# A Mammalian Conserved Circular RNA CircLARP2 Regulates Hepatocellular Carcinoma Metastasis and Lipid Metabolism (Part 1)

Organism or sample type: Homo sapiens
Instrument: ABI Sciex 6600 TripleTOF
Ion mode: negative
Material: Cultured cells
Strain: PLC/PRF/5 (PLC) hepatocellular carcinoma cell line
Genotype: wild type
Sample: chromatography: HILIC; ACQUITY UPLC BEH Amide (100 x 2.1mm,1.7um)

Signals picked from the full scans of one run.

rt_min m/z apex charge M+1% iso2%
13.63 300.903 9.7e4 - - -
13.65 606.586 9.6e5 1 38 10
13.65 1397.893 3.9e5 1 80 38
13.65 720.579 3.5e5 1 51 -
13.65 786.605 3.4e5 1 44 -
13.65 1165.771 2.3e5 1 61 25
13.65 954.541 2.2e5 1 47 -
13.65 831.663 1.8e5 - - -
13.65 766.571 1.3e5 1 58 -
13.65 339.201 1.1e5 - - -
13.65 802.616 1.0e5 - - -
13.65 646.617 9.9e4 - - -
13.66 998.755 1.1e6 1 59 22
13.66 1112.749 8.3e5 1 69 23
13.66 692.623 7.6e5 1 56 14
13.66 978.651 5.4e5 1 48 21
13.66 1034.731 2.7e5 - - -
13.66 892.686 2.0e5 1 46 -
13.66 873.712 2.0e5 - - -
13.66 836.616 1.9e5 1 67 27
13.66 1180.735 1.8e5 1 71 -
13.66 1046.639 1.5e5 1 47 -
13.66 926.634 1.4e5 - - -
13.66 734.499 1.4e5 - - -
13.66 900.635 1.2e5 - - -
13.66 1024.648 9.8e4 - - -
13.66 1351.888 9.6e4 1 105 -
13.66 634.581 9.6e4 - - -
13.68 704.623 9.5e5 1 54 14
13.68 806.612 9.0e5 1 60 25
13.68 942.690 6.6e5 1 53 18
13.68 864.674 5.0e5 1 61 -
13.68 682.600 3.8e5 1 53 -
13.68 956.659 3.7e5 1 56 34
13.68 891.690 2.0e5 - - -
13.68 1191.787 1.9e5 1 64 -
13.68 694.595 1.8e5 - - -
13.68 1235.840 1.6e5 1 62 -
13.68 1554.270 1.1e5 1 128 -
13.68 760.612 1.1e5 - - -
13.68 924.584 1.1e5 - - -
13.68 721.614 1.0e5 - - -
13.68 233.931 9.3e4 - - -
13.70 636.596 3.6e5 1 47 -
13.70 265.149 2.3e5 - - -
13.70 881.687 1.5e5 - - -
13.70 658.617 1.4e5 1 53 -
13.72 1222.707 3.9e5 1 67 -
13.72 1108.714 2.8e5 1 64 -
13.72 1730.342 1.9e5 1 103 58
13.72 668.620 1.8e5 - - -
13.72 1238.675 1.8e5 1 75 -
13.72 1216.689 1.5e5 - - -
13.72 1050.665 1.4e5 1 72 -
13.73 1035.735 1.0e6 1 54 24
13.73 847.698 1.0e6 1 60 14
13.73 1148.704 7.7e5 1 63 25
13.73 1170.689 6.0e5 1 56 22
13.73 1076.704 5.3e5 1 54 51
13.73 982.677 4.9e5 1 61 21
13.73 1223.838 2.6e5 1 73 -
13.73 696.599 2.1e5 - - -
13.73 1144.692 2.0e5 - - -
13.73 1117.662 1.9e5 - - -
13.73 1177.835 1.5e5 1 60 -
13.73 714.628 1.4e5 - - -
13.73 1290.693 1.1e5 - - -
13.75 1040.726 1.1e6 1 71 26
13.75 231.932 9.0e5 - - -
13.75 1102.702 9.0e5 1 69 37
13.75 953.698 6.3e5 1 62 26
13.75 854.669 4.5e5 - - -
13.75 633.604 3.8e5 - - -
13.75 293.177 3.3e5 - - -
13.75 1062.770 2.2e5 1 69 -
13.75 236.106 2.0e5 - - -
13.75 732.589 1.6e5 - - -
13.75 1056.695 1.6e5 - - -
13.75 1133.727 1.5e5 - - -
13.75 1070.711 1.4e5 1 60 -
13.75 1262.802 1.3e5 - - -
13.75 787.673 1.1e5 1 56 -
13.75 722.633 1.1e5 - - -
13.75 1022.692 1.0e5 - - -
13.77 825.689 6.8e5 - - -
13.77 862.658 3.6e5 1 53 -
13.77 964.704 2.8e5 1 48 -
13.77 631.509 1.4e5 - - -
13.77 884.681 1.1e5 - - -
13.79 872.641 9.2e5 1 61 -
13.79 940.706 6.3e5 1 65 -
13.79 759.608 2.8e5 - - -
13.79 1148.808 1.7e5 - - -
13.80 1729.379 2.6e5 1 92 55
13.80 1700.404 2.6e5 1 126 58
13.82 1456.235 5.2e5 1 110 49
13.82 1754.415 3.3e5 1 80 -
13.82 974.681 2.7e5 - - -
13.82 862.159 1.5e5 - - -
13.82 903.719 1.5e5 - - -
